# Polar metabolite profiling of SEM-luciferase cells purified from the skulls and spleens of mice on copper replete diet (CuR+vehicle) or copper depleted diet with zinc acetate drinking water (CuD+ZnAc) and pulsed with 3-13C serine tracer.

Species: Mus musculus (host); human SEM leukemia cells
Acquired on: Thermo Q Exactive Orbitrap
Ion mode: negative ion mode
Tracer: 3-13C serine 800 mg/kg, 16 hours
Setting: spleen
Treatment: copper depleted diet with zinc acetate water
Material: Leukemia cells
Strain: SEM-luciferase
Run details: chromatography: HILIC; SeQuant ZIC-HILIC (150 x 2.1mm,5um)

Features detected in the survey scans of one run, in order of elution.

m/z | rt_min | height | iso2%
228.994 | 5.53 | 1.3e6 | -
503.196 | 5.53 | 1.1e6 | -
410.961 | 5.53 | 7.6e5 | -
722.163 | 5.53 | 7.1e5 | -
761.971 | 5.53 | 6.9e5 | -
226.013 | 5.53 | 5.0e5 | -
321.047 | 5.53 | 5.0e5 | -
418.045 | 5.53 | 4.3e5 | -
228.001 | 5.53 | 3.2e5 | -
179.996 | 5.53 | 3.1e5 | -
390.038 | 5.55 | 3.5e6 | -
83.014 | 5.55 | 2.5e6 | -
289.038 | 5.55 | 2.2e6 | -
154.963 | 5.55 | 1.3e6 | -
408.048 | 5.55 | 1.3e6 | -
517.212 | 5.55 | 1.1e6 | -
124.988 | 5.55 | 1.1e6 | -
346.043 | 5.55 | 1.0e6 | -
340.204 | 5.55 | 8.7e5 | -
219.015 | 5.55 | 8.0e5 | -
277.944 | 5.55 | 6.5e5 | -
531.227 | 5.55 | 6.3e5 | -
245.016 | 5.55 | 6.1e5 | -
112.004 | 5.55 | 5.9e5 | -
106.041 | 5.55 | 5.4e5 | -
384.976 | 5.55 | 4.5e5 | -
378.972 | 5.55 | 3.9e5 | -
146.082 | 5.55 | 3.5e5 | -
364.053 | 5.57 | 3.3e6 | -
383.048 | 5.57 | 3.3e6 | -
216.015 | 5.57 | 1.8e6 | -
425.004 | 5.57 | 1.6e6 | -
151.981 | 5.57 | 1.5e6 | -
599.021 | 5.57 | 9.9e5 | -
390.050 | 5.57 | 7.1e5 | -
210.983 | 5.57 | 7.0e5 | -
288.042 | 5.57 | 6.5e5 | -
136.994 | 5.57 | 4.5e5 | -
790.976 | 5.58 | 6.2e5 | -
246.024 | 5.58 | 5.1e5 | -
726.997 | 5.58 | 4.6e5 | -
365.976 | 5.58 | 4.5e5 | -
555.022 | 5.60 | 3.0e6 | -
537.010 | 5.60 | 2.0e6 | -
380.003 | 5.60 | 8.5e5 | -
593.983 | 5.60 | 4.0e5 | -
259.968 | 5.60 | 3.2e5 | -
605.004 | 5.62 | 6.9e5 | -
243.063 | 5.62 | 5.7e5 | -
179.057 | 5.62 | 3.9e5 | -
429.937 | 5.62 | 3.4e5 | -
176.028 | 5.62 | 3.0e5 | -
175.014 | 5.64 | 5.6e5 | -
553.005 | 5.64 | 3.9e5 | -
84.331 | 5.64 | 3.5e5 | -
258.093 | 5.64 | 3.2e5 | -
94.030 | 5.64 | 2.8e5 | -
199.991 | 5.64 | 2.7e5 | -
265.148 | 5.66 | 4.4e5 | -
88.107 | 5.66 | 4.2e5 | -
152.985 | 5.66 | 3.9e5 | -
822.913 | 5.68 | 4.8e5 | -
233.977 | 5.68 | 3.3e5 | -
139.023 | 5.70 | 3.6e5 | -
394.872 | 5.70 | 3.3e5 | -
708.148 | 5.72 | 5.1e5 | -
228.951 | 5.72 | 4.8e5 | -
294.994 | 5.76 | 5.1e5 | -
136.993 | 5.76 | 2.6e5 | -
395.174 | 5.78 | 9.1e5 | -
815.923 | 5.78 | 4.4e5 | -
693.129 | 5.78 | 4.0e5 | -
166.015 | 5.80 | 3.9e5 | -
395.942 | 5.82 | 6.9e5 | -
162.002 | 5.82 | 2.8e5 | -
234.985 | 5.82 | 2.0e5 | -
121.082 | 5.85 | 1.9e5 | -
72.993 | 5.87 | 9.8e5 | -
394.908 | 5.87 | 6.2e5 | -
791.017 | 5.87 | 5.5e5 | -
835.908 | 5.87 | 4.2e5 | -
280.104 | 5.87 | 3.1e5 | -
88.041 | 5.87 | 1.5e5 | -
289.038 | 5.91 | 1.2e6 | -
127.004 | 5.91 | 1.2e6 | -
495.977 | 5.91 | 5.7e5 | -
307.004 | 5.91 | 4.7e5 | -
476.957 | 5.91 | 3.6e5 | -
165.077 | 5.91 | 3.0e5 | -
140.036 | 5.91 | 2.9e5 | -
261.010 | 5.91 | 2.6e5 | -
203.023 | 5.91 | 2.6e5 | -
553.005 | 5.91 | 2.6e5 | -
834.905 | 5.93 | 6.7e5 | -
142.051 | 5.93 | 3.8e5 | -
113.991 | 5.93 | 2.6e5 | -
208.055 | 5.93 | 1.8e5 | -
201.026 | 5.95 | 1.4e6 | -
115.060 | 5.95 | 1.4e6 | -
292.032 | 5.95 | 6.6e5 | -
135.971 | 5.95 | 3.3e5 | -
719.039 | 5.95 | 2.3e5 | -
199.991 | 5.99 | 3.2e5 | -
247.027 | 6.03 | 1.1e6 | -
203.037 | 6.03 | 1.0e6 | -
447.060 | 6.03 | 8.7e5 | -
362.043 | 6.03 | 6.5e5 | -
201.114 | 6.03 | 4.2e5 | -
293.033 | 6.03 | 3.7e5 | -
762.966 | 6.03 | 2.7e5 | -
172.022 | 6.03 | 2.1e5 | -
187.098 | 6.05 | 2.6e6 | -
159.011 | 6.05 | 2.5e6 | -
120.070 | 6.05 | 2.4e6 | -
274.026 | 6.05 | 1.1e6 | -
185.987 | 6.05 | 8.9e5 | -
116.036 | 6.05 | 7.7e5 | -
774.966 | 6.05 | 7.7e5 | -
315.037 | 6.05 | 6.7e5 | -
158.015 | 6.05 | 6.5e5 | -
548.969 | 6.05 | 4.2e5 | -
493.065 | 6.05 | 4.1e5 | -
425.990 | 6.05 | 3.8e5 | -
129.056 | 6.05 | 2.9e5 | -
172.026 | 6.07 | 3.3e6 | -
142.015 | 6.07 | 2.4e6 | -
363.038 | 6.07 | 2.3e6 | -
275.041 | 6.07 | 2.1e6 | -
291.036 | 6.07 | 1.7e6 | -
291.009 | 6.07 | 1.2e6 | -
203.057 | 6.07 | 1.1e6 | -
319.048 | 6.07 | 9.2e5 | -
335.063 | 6.07 | 8.4e5 | -
300.018 | 6.07 | 8.0e5 | -
121.030 | 6.07 | 7.8e5 | -
201.982 | 6.07 | 7.5e5 | -
782.950 | 6.07 | 5.2e5 | -
728.995 | 6.07 | 3.7e5 | -
249.026 | 6.07 | 3.6e5 | -
154.981 | 6.07 | 3.5e5 | -
389.055 | 6.07 | 3.5e5 | -
375.039 | 6.07 | 3.1e5 | -
102.028 | 6.07 | 3.0e5 | -
157.026 | 6.07 | 2.6e5 | -
333.047 | 6.09 | 2.6e6 | -
382.966 | 6.09 | 2.5e6 | -
207.051 | 6.09 | 2.1e6 | -
287.041 | 6.09 | 1.6e6 | -
378.989 | 6.09 | 1.4e6 | -
373.023 | 6.09 | 1.2e6 | -
187.025 | 6.09 | 8.8e5 | -
316.740 | 6.09 | 7.3e5 | -
523.076 | 6.09 | 7.1e5 | -
377.055 | 6.09 | 6.1e5 | -
391.572 | 6.09 | 4.6e5 | -
505.065 | 6.09 | 4.0e5 | -
435.957 | 6.09 | 3.5e5 | -
350.993 | 6.09 | 3.2e5 | -
115.040 | 6.09 | 3.1e5 | -
446.064 | 6.09 | 2.9e5 | -
250.065 | 6.09 | 2.1e5 | -
127.004 | 6.10 | 2.9e6 | -
189.041 | 6.10 | 1.5e6 | -
386.974 | 6.10 | 1.1e6 | -
387.822 | 6.10 | 9.8e5 | -
351.961 | 6.10 | 8.7e5 | -
557.020 | 6.10 | 7.7e5 | -
318.933 | 6.10 | 7.5e5 | -
381.971 | 6.10 | 7.3e5 | -
699.012 | 6.10 | 4.7e5 | -
389.820 | 6.10 | 4.2e5 | -
215.838 | 6.10 | 4.2e5 | -
410.048 | 6.10 | 3.2e5 | -
372.027 | 6.10 | 3.2e5 | -
101.061 | 6.10 | 3.0e5 | -
345.064 | 6.10 | 2.5e5 | -
185.057 | 6.10 | 2.5e5 | -
120.999 | 6.12 | 2.3e6 | -
165.997 | 6.12 | 2.2e6 | -
110.025 | 6.12 | 1.3e6 | -
784.156 | 6.12 | 1.2e6 | -
503.050 | 6.12 | 9.9e5 | -
203.020 | 6.12 | 8.6e5 | -
123.015 | 6.12 | 6.0e5 | -
200.057 | 6.12 | 4.7e5 | -
237.062 | 6.12 | 4.6e5 | -
122.007 | 6.12 | 4.3e5 | -
167.035 | 6.12 | 4.1e5 | -
579.001 | 6.12 | 3.5e5 | -
465.070 | 6.12 | 3.5e5 | -
593.119 | 6.12 | 3.4e5 | -
360.996 | 6.12 | 3.4e5 | -
495.063 | 6.12 | 3.4e5 | -
367.053 | 6.12 | 3.2e5 | -
91.250 | 6.12 | 3.1e5 | -
320.063 | 6.12 | 2.9e5 | -
185.009 | 6.12 | 2.5e5 | -
112.041 | 6.12 | 2.4e5 | -
254.016 | 6.14 | 2.7e6 | -
241.021 | 6.14 | 2.3e6 | -
286.920 | 6.14 | 2.0e6 | -
150.002 | 6.14 | 1.9e6 | -
167.005 | 6.14 | 1.6e6 | -
197.031 | 6.14 | 1.2e6 | -
231.051 | 6.14 | 1.1e6 | -
236.005 | 6.14 | 1.1e6 | -
361.079 | 6.14 | 9.0e5 | -
288.918 | 6.14 | 8.9e5 | -
193.036 | 6.14 | 7.1e5 | -
431.096 | 6.14 | 5.8e5 | -
244.008 | 6.14 | 5.3e5 | -
290.967 | 6.14 | 4.8e5 | -
151.026 | 6.14 | 4.7e5 | -
161.036 | 6.14 | 4.1e5 | -
176.028 | 6.14 | 4.0e5 | -
273.073 | 6.14 | 4.0e5 | -
298.003 | 6.14 | 3.8e5 | -
237.487 | 6.14 | 3.6e5 | -
417.068 | 6.14 | 2.7e5 | -
113.036 | 6.14 | 2.5e5 | -
345.026 | 6.14 | 2.4e5 | -
115.004 | 6.16 | 3.4e6 | -
152.996 | 6.16 | 2.8e6 | -
126.905 | 6.16 | 2.5e6 | -
219.051 | 6.16 | 2.1e6 | -
249.062 | 6.16 | 1.6e6 | -
593.961 | 6.16 | 1.2e6 | -
307.970 | 6.16 | 1.0e6 | -
278.014 | 6.16 | 1.0e6 | -
423.060 | 6.16 | 9.9e5 | -
296.476 | 6.16 | 9.1e5 | -
189.022 | 6.16 | 8.3e5 | -
379.979 | 6.16 | 5.9e5 | -
477.070 | 6.16 | 4.8e5 | -
573.092 | 6.16 | 4.8e5 | -
151.052 | 6.16 | 3.8e5 | -
392.049 | 6.16 | 3.5e5 | -
243.024 | 6.16 | 3.5e5 | -
422.064 | 6.16 | 2.8e5 | -
405.049 | 6.16 | 2.7e5 | -
265.057 | 6.18 | 3.0e6 | -
460.079 | 6.18 | 2.6e6 | -
380.987 | 6.18 | 2.6e6 | -
159.030 | 6.18 | 1.5e6 | -
216.015 | 6.18 | 1.2e6 | -
228.997 | 6.18 | 8.7e5 | -
219.015 | 6.18 | 8.2e5 | -
343.066 | 6.18 | 8.1e5 | -
319.988 | 6.18 | 7.7e5 | -
274.481 | 6.18 | 6.5e5 | -
433.064 | 6.18 | 5.8e5 | -
163.077 | 6.18 | 4.5e5 | -
127.040 | 6.18 | 4.5e5 | -
199.025 | 6.18 | 4.0e5 | -
359.063 | 6.18 | 3.3e5 | -
345.084 | 6.18 | 3.2e5 | -
347.027 | 6.20 | 1.3e6 | -
162.041 | 6.20 | 8.5e5 | -
476.161 | 6.20 | 8.2e5 | -
300.040 | 6.20 | 6.8e5 | -
137.025 | 6.20 | 5.4e5 | -
128.010 | 6.20 | 4.9e5 | -
269.132 | 6.20 | 4.0e5 | -
241.036 | 6.20 | 3.8e5 | -
185.046 | 6.20 | 2.9e5 | -
377.036 | 6.20 | 2.6e5 | -
451.075 | 6.20 | 2.4e5 | -
243.051 | 6.22 | 3.5e6 | -
141.020 | 6.22 | 3.0e6 | -
153.020 | 6.22 | 2.0e6 | -
113.025 | 6.22 | 2.0e6 | -
168.078 | 6.22 | 1.4e6 | -
157.124 | 6.22 | 1.2e6 | -
475.072 | 6.22 | 1.1e6 | -
355.053 | 6.22 | 9.1e5 | -
487.095 | 6.22 | 7.7e5 | -
378.032 | 6.22 | 7.3e5 | -
397.042 | 6.22 | 6.5e5 | -
149.046 | 6.22 | 6.3e5 | -
206.991 | 6.22 | 6.0e5 | -
114.020 | 6.22 | 4.8e5 | -
283.044 | 6.22 | 3.1e5 | -
389.073 | 6.22 | 3.0e5 | -
130.999 | 6.22 | 2.8e5 | -
255.013 | 6.22 | 2.3e5 | -
453.090 | 6.24 | 2.5e6 | -
277.057 | 6.24 | 2.5e6 | -
304.038 | 6.24 | 1.6e6 | -
293.052 | 6.24 | 1.2e6 | -
457.061 | 6.24 | 8.9e5 | -
114.936 | 6.24 | 6.0e5 | -
143.035 | 6.24 | 5.5e5 | -
319.021 | 6.24 | 4.2e5 | -
291.975 | 6.24 | 4.1e5 | -
118.015 | 6.24 | 3.7e5 | -
156.031 | 6.24 | 3.7e5 | -
493.082 | 6.24 | 3.6e5 | -
405.030 | 6.24 | 3.2e5 | -
218.036 | 6.26 | 1.6e6 | -
469.085 | 6.26 | 1.6e6 | -
374.079 | 6.26 | 1.5e6 | -
260.055 | 6.26 | 1.3e6 | -
545.113 | 6.26 | 1.1e6 | 35
261.048 | 6.26 | 1.0e6 | -
277.038 | 6.26 | 5.9e5 | -
249.043 | 6.26 | 5.5e5 | -
183.988 | 6.26 | 4.7e5 | -
139.004 | 6.26 | 4.3e5 | -
413.072 | 6.26 | 4.2e5 | -
233.048 | 6.26 | 4.0e5 | -
109.030 | 6.26 | 2.9e5 | -
531.117 | 6.28 | 2.9e6 | -
169.015 | 6.28 | 1.6e6 | -
183.030 | 6.28 | 1.0e6 | -
202.049 | 6.28 | 9.8e5 | -
297.047 | 6.28 | 9.5e5 | -
151.061 | 6.28 | 9.2e5 | -
530.121 | 6.28 | 8.5e5 | -
279.036 | 6.28 | 5.9e5 | -
193.012 | 6.28 | 4.4e5 | -
460.901 | 6.28 | 4.1e5 | -
210.034 | 6.28 | 4.1e5 | -
112.017 | 6.28 | 3.3e5 | -
179.035 | 6.28 | 2.9e5 | -
316.992 | 6.28 | 2.7e5 | -
163.040 | 6.28 | 2.6e5 | -
343.030 | 6.28 | 2.6e5 | -
171.041 | 6.28 | 2.5e5 | -
181.070 | 6.30 | 2.5e6 | -
88.988 | 6.30 | 1.2e6 | -
242.177 | 6.30 | 1.2e6 | -
186.087 | 6.30 | 1.1e6 | -
323.044 | 6.30 | 8.9e5 | -
189.091 | 6.30 | 8.1e5 | -
257.968 | 6.30 | 7.7e5 | -
274.057 | 6.30 | 7.4e5 | -
125.025 | 6.30 | 7.3e5 | -
197.978 | 6.30 | 7.0e5 | -
370.060 | 6.30 | 5.3e5 | -
253.033 | 6.30 | 5.3e5 | -
194.992 | 6.30 | 5.1e5 | -
415.009 | 6.30 | 4.8e5 | -
207.013 | 6.30 | 4.4e5 | -
286.062 | 6.30 | 4.3e5 | -
276.073 | 6.30 | 3.7e5 | -
181.015 | 6.30 | 3.4e5 | -
410.961 | 6.30 | 3.3e5 | -
241.218 | 6.30 | 2.7e5 | -
287.059 | 6.32 | 2.0e6 | -
106.041 | 6.32 | 1.8e6 | -
164.989 | 6.32 | 1.1e6 | -
435.079 | 6.32 | 9.2e5 | -
257.971 | 6.32 | 6.3e5 | -
107.024 | 6.32 | 4.4e5 | -
230.982 | 6.32 | 4.1e5 | -
246.006 | 6.32 | 3.6e5 | -
204.979 | 6.32 | 3.2e5 | -
136.993 | 6.32 | 3.0e5 | -
322.048 | 6.32 | 2.8e5 | -
225.041 | 6.33 | 7.1e5 | -
215.020 | 6.33 | 5.6e5 | -
366.971 | 6.33 | 3.7e5 | -
378.135 | 6.35 | 1.7e6 | -
479.086 | 6.35 | 1.6e6 | -
401.058 | 6.35 | 1.0e6 | -
458.904 | 6.35 | 9.1e5 | -
593.119 | 6.35 | 6.9e5 | -
135.045 | 6.35 | 5.8e5 | -
129.031 | 6.35 | 5.7e5 | -
115.077 | 6.35 | 4.2e5 | -
846.592 | 6.35 | 3.8e5 | -
198.005 | 6.35 | 3.3e5 | -
164.029 | 6.35 | 2.6e5 | -
143.108 | 6.37 | 5.2e5 | -
281.249 | 6.37 | 3.9e5 | -
212.024 | 6.37 | 3.8e5 | -
478.089 | 6.37 | 3.8e5 | -
297.244 | 6.37 | 2.7e5 | -
157.087 | 6.37 | 2.3e5 | -
123.902 | 6.39 | 1.1e6 | -
305.052 | 6.39 | 1.0e6 | -
212.076 | 6.39 | 1.0e6 | -
235.046 | 6.39 | 7.8e5 | -
155.035 | 6.39 | 4.1e5 | -
327.191 | 6.39 | 2.7e5 | -
167.018 | 6.39 | 2.3e5 | -
295.886 | 6.41 | 1.5e6 | -
575.108 | 6.41 | 6.1e5 | -
381.032 | 6.41 | 5.0e5 | -
198.986 | 6.41 | 4.7e5 | -
379.139 | 6.41 | 3.7e5 | -
219.969 | 6.41 | 3.2e5 | -
223.025 | 6.41 | 2.9e5 | -
108.004 | 6.41 | 2.7e5 | -
248.974 | 6.43 | 2.1e6 | -
226.040 | 6.43 | 4.6e5 | -
125.900 | 6.43 | 4.0e5 | -
200.986 | 6.43 | 3.3e5 | -
183.000 | 6.43 | 3.2e5 | -
102.028 | 6.43 | 2.9e5 | -
